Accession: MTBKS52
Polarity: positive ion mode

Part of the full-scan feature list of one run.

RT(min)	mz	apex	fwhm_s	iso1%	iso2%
0.70	384.927	1.4e2	4	-	-
0.71	109.998	7.9e2	3	-	-
0.71	223.987	4.6e2	4	-	-
0.71	182.960	4.6e2	4	-	-
0.71	200.972	3.4e2	4	-	-
0.71	213.914	3.3e2	4	-	-
0.71	111.009	2.9e2	5	-	-
0.71	140.961	2.9e2	4	-	-
0.71	112.006	2.9e2	5	-	-
0.71	640.879	2.4e2	4	-	-
0.71	638.879	2.3e2	4	-	-
0.71	413.883	2.0e2	4	-	-
0.71	225.986	1.9e2	5	23	-
0.71	184.960	1.8e2	4	-	-
0.71	641.873	1.8e2	4	-	-
0.71	671.834	1.7e2	3	-	-
0.71	639.883	1.7e2	4	-	-
0.71	642.871	1.6e2	3	-	-
0.71	268.947	1.6e2	4	-	-
0.71	183.963	1.6e2	4	-	-
0.71	669.840	1.5e2	3	-	-
0.71	670.834	1.5e2	3	-	-
0.71	673.837	8.3e1	4	-	-
0.71	412.922	8.2e1	4	-	-
0.72	254.942	2.9e2	3	26	19
0.72	114.988	2.0e2	4	-	-
0.72	382.928	1.9e2	4	-	-
0.72	128.020	1.5e2	5	-	-
0.72	231.927	1.3e2	4	-	-
0.72	383.927	1.2e2	4	-	-
0.72	202.972	1.2e2	4	-	-
0.72	112.968	1.1e2	5	-	-
0.72	672.822	1.0e2	5	-	-
0.72	441.877	7.6e1	4	-	-
0.73	299.900	1.3e2	3	-	-
0.73	201.974	1.0e2	4	-	-
0.73	415.881	9.9e1	4	-	-
0.73	414.882	9.5e1	4	-	-
0.76	490.788	1.6e2	2	-	-
0.78	542.726	8.5e2	3	7	54
0.78	458.768	6.8e2	3	-	-
0.78	526.757	3.7e2	3	-	-
0.78	460.765	3.6e2	3	-	-
0.78	274.874	3.3e2	3	-	-
0.78	442.795	2.9e2	3	-	-
0.78	528.754	1.9e2	4	-	-
0.78	626.688	1.6e2	3	-	-
0.78	190.913	1.3e2	3	-	-
0.78	444.792	1.1e2	3	-	-
0.78	610.722	1.1e2	2	-	-
0.78	291.849	1.0e2	3	-	-
0.78	778.638	9.4e1	3	-	-
0.79	968.489	1.1e2	2	-	-
0.79	358.835	8.0e1	4	-	-
0.79	290.842	2.5e3	3	-	-
0.79	206.878	1.6e3	3	-	-
0.79	292.845	8.2e2	4	-	-
0.79	208.885	5.0e2	4	-	-
0.79	464.726	2.7e2	2	-	-
0.79	718.607	2.4e2	4	-	-
0.79	124.924	2.1e2	3	-	-
0.79	294.848	1.2e2	5	-	-
0.79	462.762	7.6e1	4	-	-
0.80	122.921	1.0e3	3	-	-
0.80	448.750	2.0e2	3	-	-
0.80	792.553	9.3e1	3	-	-
0.81	372.771	1.3e2	2	-	-
0.82	112.895	6.5e2	2	-	-
0.82	114.894	3.2e2	2	-	-
0.83	204.871	2.9e2	3	-	-
0.83	222.029	1.8e2	2	-	-
0.84	296.066	1.3e2	2	-	-
0.84	484.711	9.6e1	3	-	-
0.84	105.111	9.4e1	4	-	-
0.84	134.046	7.9e1	4	-	-
0.85	310.826	1.3e2	4	-	-
0.85	305.136	8.4e1	3	-	-
0.85	148.056	5.9e2	3	-	-
0.85	130.046	4.4e2	4	-	-
0.85	147.076	1.9e2	5	-	-
0.85	102.054	1.3e2	3	-	-
0.86	215.018	1.6e2	4	-	-
0.86	104.070	1.5e2	2	-	-
0.86	258.112	1.5e2	4	-	-
0.86	219.028	1.4e2	6	-	-
0.90	455.116	2.8e2	3	-	-
0.90	138.052	3.7e2	3	-	-
0.91	293.062	5.5e2	3	-	-
0.91	307.044	1.8e2	2	-	-
0.91	517.006	1.4e2	2	-	-
0.92	116.068	3.9e2	2	-	-
0.93	365.103	5.4e2	5	-	-
0.93	489.188	9.8e1	4	-	-
0.93	783.211	9.7e1	3	-	-
0.94	543.131	8.7e2	3	23	-
0.94	348.067	8.1e2	3	-	-
0.94	127.039	2.8e2	3	-	-
0.94	276.119	2.4e2	2	-	-
0.94	145.050	1.6e2	3	-	-
0.94	123.055	1.3e2	2	-	-
